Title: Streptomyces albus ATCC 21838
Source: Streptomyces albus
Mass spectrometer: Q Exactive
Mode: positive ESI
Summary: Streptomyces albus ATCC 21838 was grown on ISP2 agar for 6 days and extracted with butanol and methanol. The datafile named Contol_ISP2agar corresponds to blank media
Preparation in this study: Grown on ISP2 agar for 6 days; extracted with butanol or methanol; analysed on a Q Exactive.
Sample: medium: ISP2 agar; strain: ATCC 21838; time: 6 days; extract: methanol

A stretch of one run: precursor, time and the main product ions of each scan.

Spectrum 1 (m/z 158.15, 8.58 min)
mz,intensity
87.056,282
88.113,11
100.076,15
102.092,268
158.154,999

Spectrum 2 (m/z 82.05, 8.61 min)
mz,intensity
81.045,514
82.049,346
82.053,999
82.066,604

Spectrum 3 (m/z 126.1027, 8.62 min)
mz,intensity
82.066,72
83.061,70
84.056,62
84.069,25
84.081,64
85.040,27
85.077,274
86.084,81
96.081,66
97.076,32
99.092,37
109.076,436
111.079,25
126.103,999

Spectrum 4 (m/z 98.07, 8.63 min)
mz,intensity
81.045,141
81.070,8
98.072,999

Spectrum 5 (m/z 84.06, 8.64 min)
mz,intensity
83.061,7
84.045,999
84.056,272
84.064,227
84.081,67

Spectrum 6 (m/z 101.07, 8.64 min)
mz,intensity
83.050,243
84.069,40
84.081,107
101.071,999

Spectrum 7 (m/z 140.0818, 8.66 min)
mz,intensity
81.045,40
82.066,43
97.077,85
98.072,999
99.056,578
99.092,69
111.092,32
116.972,288
122.071,512
123.055,44
123.091,91
140.082,775

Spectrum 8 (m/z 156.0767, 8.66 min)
mz,intensity
97.076,70
98.048,973
98.097,46
110.072,999
114.067,273
139.074,956
156.079,53

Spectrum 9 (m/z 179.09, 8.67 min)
mz,intensity
95.061,153
137.082,999
161.082,31
179.093,194

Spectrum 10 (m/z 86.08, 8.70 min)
mz,intensity
85.077,219
86.037,235
86.044,766
86.061,649
86.073,158
86.080,643
86.084,999
86.097,315

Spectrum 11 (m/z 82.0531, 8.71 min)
mz,intensity
81.045,476
82.049,406
82.053,999
82.066,558

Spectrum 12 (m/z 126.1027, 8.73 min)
mz,intensity
81.045,28
82.066,87
83.061,61
84.056,72
84.069,24
84.081,60
85.040,21
85.077,308
86.084,83
96.081,49
98.072,28
99.092,46
109.076,459
126.103,999

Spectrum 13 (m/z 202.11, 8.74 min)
mz,intensity
120.055,72
161.082,999
179.092,104
202.109,174

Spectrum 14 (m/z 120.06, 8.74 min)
mz,intensity
82.017,73
92.058,333
93.045,999
105.070,405

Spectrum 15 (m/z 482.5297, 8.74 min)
mz,intensity
85.102,13
203.100,7
226.253,33
240.268,8
254.284,113
258.278,48
266.082,7
282.313,9
286.311,16
326.206,7
464.518,112
482.529,999

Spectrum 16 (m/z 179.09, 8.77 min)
mz,intensity
95.061,181
137.082,999
179.093,193

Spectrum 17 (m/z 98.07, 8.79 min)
mz,intensity
80.050,9
81.045,190
81.070,7
87.005,24
98.072,999

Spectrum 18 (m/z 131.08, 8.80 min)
mz,intensity
85.077,624
87.004,198
88.005,999
89.940,348
97.010,138
98.048,53
107.951,101
113.964,53
115.964,242
121.966,109

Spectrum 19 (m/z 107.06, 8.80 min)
mz,intensity
80.050,239
91.054,434
95.049,47
105.070,178
107.061,999

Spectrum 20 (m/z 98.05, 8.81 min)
mz,intensity
81.045,739
83.057,31
98.048,999

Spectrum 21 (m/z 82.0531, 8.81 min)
mz,intensity
81.045,547
82.049,361
82.053,999
82.066,872

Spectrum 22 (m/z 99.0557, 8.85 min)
mz,intensity
81.070,235
82.066,999
88.005,46
99.056,660

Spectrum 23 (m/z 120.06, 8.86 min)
mz,intensity
92.058,97
93.045,999
105.070,423

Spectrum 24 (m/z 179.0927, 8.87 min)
mz,intensity
95.061,169
120.056,31
137.082,999
179.093,189

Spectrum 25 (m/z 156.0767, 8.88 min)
mz,intensity
98.048,999
110.072,825
112.050,33
114.066,175
139.074,839
156.078,33

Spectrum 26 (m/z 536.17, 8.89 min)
mz,intensity
91.058,95
149.045,181
167.055,274
223.064,48
225.043,38
239.095,83
281.051,126
283.029,34
299.061,999
344.976,229
359.028,108
415.036,101

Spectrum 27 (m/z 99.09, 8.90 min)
mz,intensity
81.070,178
82.066,999
88.005,36
99.092,327

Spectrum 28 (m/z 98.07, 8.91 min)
mz,intensity
81.045,211
87.005,10
98.072,999

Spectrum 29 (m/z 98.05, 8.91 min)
mz,intensity
80.050,26
81.045,682
87.005,43
88.033,24
98.048,999

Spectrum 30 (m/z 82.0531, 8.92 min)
mz,intensity
81.045,480
82.049,256
82.053,999
82.066,493
